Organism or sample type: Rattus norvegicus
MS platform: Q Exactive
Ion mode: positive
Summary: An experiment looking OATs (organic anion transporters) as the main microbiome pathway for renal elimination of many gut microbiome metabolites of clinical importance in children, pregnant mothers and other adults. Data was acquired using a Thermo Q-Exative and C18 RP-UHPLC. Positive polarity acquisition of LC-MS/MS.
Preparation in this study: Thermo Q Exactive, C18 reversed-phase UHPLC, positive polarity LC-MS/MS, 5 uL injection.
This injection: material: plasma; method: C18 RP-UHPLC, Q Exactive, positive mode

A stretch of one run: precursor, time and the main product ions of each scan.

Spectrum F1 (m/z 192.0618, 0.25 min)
62.9821 (1)  80.9480 (8)  82.0140 (3)  82.9450 (100)
86.9929 (3)  90.9768 (4)  100.0242 (7)  110.0087 (11)
118.0349 (3)  128.0192 (77)  129.0203 (12)  146.0297 (12)
147.0313 (1)  150.0137 (2)  151.0351 (9)  173.0301 (3)

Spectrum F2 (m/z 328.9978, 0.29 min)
80.9481 (51)  82.9451 (29)  87.9771 (5)  90.9767 (9)
96.9217 (6)  104.9924 (9)  105.0034 (3)  135.0029 (16)
142.9829 (3)  148.9354 (3)  162.9510 (20)  169.9859 (3)
203.0151 (25)  203.0526 (100)  204.0562 (7)  214.0563 (4)
218.9205 (8)

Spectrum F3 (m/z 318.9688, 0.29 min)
80.9480 (88)  82.9451 (20)  87.9771 (4)  90.9766 (4)
105.0036 (3)  132.9871 (2)  135.0028 (8)  138.9065 (23)
140.0682 (2)  142.9830 (2)  154.9692 (2)  191.0404 (7)
200.0409 (2)  203.0149 (18)  203.0525 (100)  204.0561 (8)
208.8911 (4)  218.9199 (2)

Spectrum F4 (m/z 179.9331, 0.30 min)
61.0401 (2)  74.0967 (3)  80.9481 (100)  98.9841 (3)
105.0335 (12)  106.0369 (2)  138.9063 (3)  140.0682 (31)

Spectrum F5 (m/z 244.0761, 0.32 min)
87.9771 (5)  112.0505 (81)  113.0540 (3)  120.0112 (2)
125.0340 (1)  132.0768 (7)  142.9380 (1)  144.1024 (2)
155.0450 (1)  158.1178 (1)  178.9760 (1)  179.9811 (1)
191.0445 (2)  203.0151 (7)  203.0525 (100)  204.0556 (7)
209.0556 (1)

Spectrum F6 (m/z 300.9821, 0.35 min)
126.0663 (6)  135.0744 (6)  142.9385 (46)  143.0315 (41)
166.7970 (5)  182.0791 (100)  195.9589 (12)  204.0633 (26)
207.1237 (6)  213.9691 (11)  292.0878 (7)

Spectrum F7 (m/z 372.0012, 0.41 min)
86.0964 (16)  91.8820 (2)  132.1022 (18)  142.9388 (100)

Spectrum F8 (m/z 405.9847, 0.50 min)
67.0093 (3)  115.8568 (4)  120.0808 (48)  142.9386 (100)
166.0864 (36)  175.9119 (4)  188.0685 (9)  193.9088 (4)
300.9972 (4)

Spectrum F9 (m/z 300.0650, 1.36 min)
63.9717 (5)  91.9271 (7)  105.0335 (10)  116.9803 (7)
192.0333 (39)  210.0445 (58)  236.0235 (82)  236.9986 (7)
237.0253 (9)  245.0285 (37)  251.2299 (7)  254.0333 (100)
259.0369 (11)

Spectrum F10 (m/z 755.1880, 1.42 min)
103.8593 (2)  192.0334 (21)  210.0442 (30)  228.0535 (4)
233.0613 (3)  236.0229 (48)  254.0338 (53)  259.0384 (4)
327.1010 (25)  353.0820 (4)  366.0267 (3)  397.0714 (100)
397.1201 (5)  398.0742 (20)  415.0819 (28)  416.0893 (3)
438.0980 (14)  531.0427 (3)

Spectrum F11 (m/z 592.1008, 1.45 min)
54.9141 (4)  55.0694 (3)  105.0337 (19)  118.0653 (46)
150.0979 (4)  208.0052 (16)  325.0635 (100)  326.0663 (27)
327.0439 (5)  328.0521 (32)  340.0519 (17)  343.0749 (16)
369.0517 (4)  397.2713 (4)  412.0404 (5)  413.0439 (7)
480.8436 (5)  490.8859 (5)

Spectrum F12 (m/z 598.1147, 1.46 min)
76.0926 (5)  234.0172 (7)  258.0052 (65)  276.0152 (27)
331.7524 (7)  393.0745 (7)  419.0524 (100)  420.0564 (13)
542.4316 (7)

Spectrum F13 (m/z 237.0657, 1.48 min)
55.0148 (2)  56.9653 (5)  113.9865 (5)  115.0541 (5)
131.9970 (15)  133.0647 (5)  147.8746 (2)  150.0076 (100)
155.0131 (4)  168.0182 (32)  173.0235 (58)  191.0337 (10)
195.0876 (13)  196.0394 (15)  196.0908 (3)  225.8362 (3)

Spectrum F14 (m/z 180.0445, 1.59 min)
56.9653 (34)  83.0607 (2)  97.9914 (19)  98.9843 (13)
99.0554 (2)  105.0336 (100)  106.0368 (9)  111.9688 (2)
113.0710 (5)  113.9636 (2)  116.0021 (11)  116.9664 (2)
122.0715 (2)  128.9511 (3)  139.9814 (9)  140.0681 (13)
140.0816 (5)  154.9911 (1)

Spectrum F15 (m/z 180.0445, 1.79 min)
56.9653 (67)  70.0655 (2)  94.0654 (2)  97.9915 (38)
98.9843 (21)  99.0551 (2)  105.0336 (100)  106.0367 (7)
113.9637 (10)  116.0020 (15)  122.0713 (3)  128.9510 (3)
138.0547 (3)  138.1028 (3)  138.1128 (2)  139.0181 (4)
139.9821 (13)  140.0683 (31)

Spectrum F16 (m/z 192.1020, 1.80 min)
59.0496 (2)  105.9633 (1)  110.0082 (1)  116.9662 (3)
128.0190 (9)  139.9826 (7)  141.9793 (1)  146.0301 (1)
150.0146 (4)  151.0351 (2)  167.9772 (11)  168.9784 (1)
169.9749 (1)  178.0869 (1)  192.1019 (100)

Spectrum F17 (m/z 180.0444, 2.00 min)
56.9653 (96)  74.0968 (4)  97.9914 (66)  98.9843 (36)
99.0916 (3)  105.0336 (100)  106.0372 (5)  113.9638 (10)
116.0019 (34)  116.9724 (3)  119.0489 (3)  121.0650 (4)
128.9502 (5)  139.0178 (12)  139.9822 (14)  140.0683 (53)
146.9614 (4)  157.9817 (2)

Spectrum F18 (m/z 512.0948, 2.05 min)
55.9315 (1)  142.9865 (1)  186.0016 (1)  220.0090 (1)
299.0367 (2)  303.9319 (1)  367.1427 (1)  389.0150 (3)
407.0260 (26)  425.0359 (100)  426.0388 (14)  430.0403 (10)
443.0482 (5)  448.0525 (31)  449.0554 (3)  471.0676 (3)

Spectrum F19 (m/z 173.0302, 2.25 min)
86.0597 (3)  86.0965 (72)  89.0127 (44)  90.9767 (68)
98.0181 (69)  101.0181 (4)  107.0236 (6)  112.0288 (45)
118.0683 (5)  121.0341 (71)  122.0191 (45)  130.0613 (5)
132.0035 (28)  132.1015 (24)  145.0351 (8)  148.9765 (5)
150.0142 (100)  173.0297 (26)

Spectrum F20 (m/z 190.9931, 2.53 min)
107.9669 (10)  110.0089 (8)  116.9662 (30)  119.0178 (7)
121.9661 (8)  122.0190 (10)  127.9894 (7)  128.0189 (64)
131.0487 (8)  132.0037 (24)  139.9823 (82)  141.0253 (7)
146.0301 (11)  150.0144 (55)  151.0357 (50)  167.9772 (100)
173.0298 (21)  190.9933 (24)

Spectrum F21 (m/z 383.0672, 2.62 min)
62.9822 (7)  104.9924 (5)  116.9923 (3)  167.0444 (11)
195.0336 (8)  213.0436 (12)  221.9981 (3)  263.0236 (3)
277.0048 (20)  278.0095 (2)  282.0085 (3)  295.0152 (12)
300.0203 (12)  301.0189 (2)  318.0303 (5)  323.0376 (4)
342.0436 (3)  343.0769 (100)

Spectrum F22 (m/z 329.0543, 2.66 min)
125.9359 (2)  167.0444 (15)  247.0010 (100)  248.0041 (10)
265.0115 (1)  288.0273 (4)

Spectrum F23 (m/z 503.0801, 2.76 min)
50.9648 (4)  63.9352 (5)  91.9251 (8)  144.9807 (5)
186.9901 (6)  269.2991 (6)  299.0587 (23)  317.0689 (11)
324.0893 (25)  325.0908 (30)  326.0854 (100)  327.0887 (12)
341.0669 (7)  369.3039 (6)  434.2850 (7)  457.0814 (26)
463.0974 (23)

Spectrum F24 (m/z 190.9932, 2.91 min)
94.0535 (5)  105.0040 (7)  105.9630 (10)  107.9672 (19)
116.9661 (38)  118.9836 (7)  122.0196 (23)  123.9644 (6)
128.0191 (76)  132.0034 (30)  139.9825 (77)  150.0148 (65)
151.0356 (77)  154.9696 (8)  167.9771 (100)  173.0300 (32)
190.9930 (36)

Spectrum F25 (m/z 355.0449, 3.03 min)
83.0605 (3)  92.0497 (3)  108.0441 (7)  156.0116 (27)
156.0770 (26)  218.0240 (6)  245.1035 (7)  311.0804 (100)
355.0428 (2)

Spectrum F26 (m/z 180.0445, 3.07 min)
56.9653 (100)  74.0969 (3)  97.9914 (62)  98.9842 (37)
99.0918 (8)  105.0336 (27)  113.9639 (4)  115.0461 (2)
116.0019 (23)  116.9722 (2)  120.0149 (2)  120.0447 (2)
121.0649 (3)  128.9508 (3)  139.0180 (24)  139.9888 (4)
140.0683 (55)  169.9777 (4)

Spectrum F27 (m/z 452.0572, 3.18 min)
234.0211 (54)  275.0462 (5)  297.9826 (100)  298.9856 (16)
315.9938 (10)  334.0040 (41)  335.0093 (5)  339.0110 (20)
357.0207 (24)  380.0365 (5)  388.0145 (54)  389.0179 (13)
406.0251 (58)  407.0284 (13)  411.0310 (88)  412.0340 (15)
429.0402 (6)  452.0569 (15)

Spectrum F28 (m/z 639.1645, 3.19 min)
67.0222 (6)  84.9789 (6)  91.9280 (10)  97.1249 (6)
152.0813 (6)  156.0264 (6)  311.0828 (7)  324.0865 (28)
338.0664 (100)  339.0704 (11)  391.1253 (7)

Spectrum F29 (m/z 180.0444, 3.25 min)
56.9654 (100)  97.9914 (66)  98.9843 (45)  99.0915 (7)
105.0335 (30)  113.9641 (5)  116.0019 (22)  116.9720 (6)
120.0152 (13)  120.0439 (3)  121.0650 (2)  128.9507 (6)
139.0179 (24)  139.9808 (2)  139.9890 (3)  140.0683 (40)
146.9611 (3)  169.9779 (3)

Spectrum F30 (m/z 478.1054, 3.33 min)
437.0789 (100)  438.0827 (21)  455.0891 (2)  478.1054 (14)
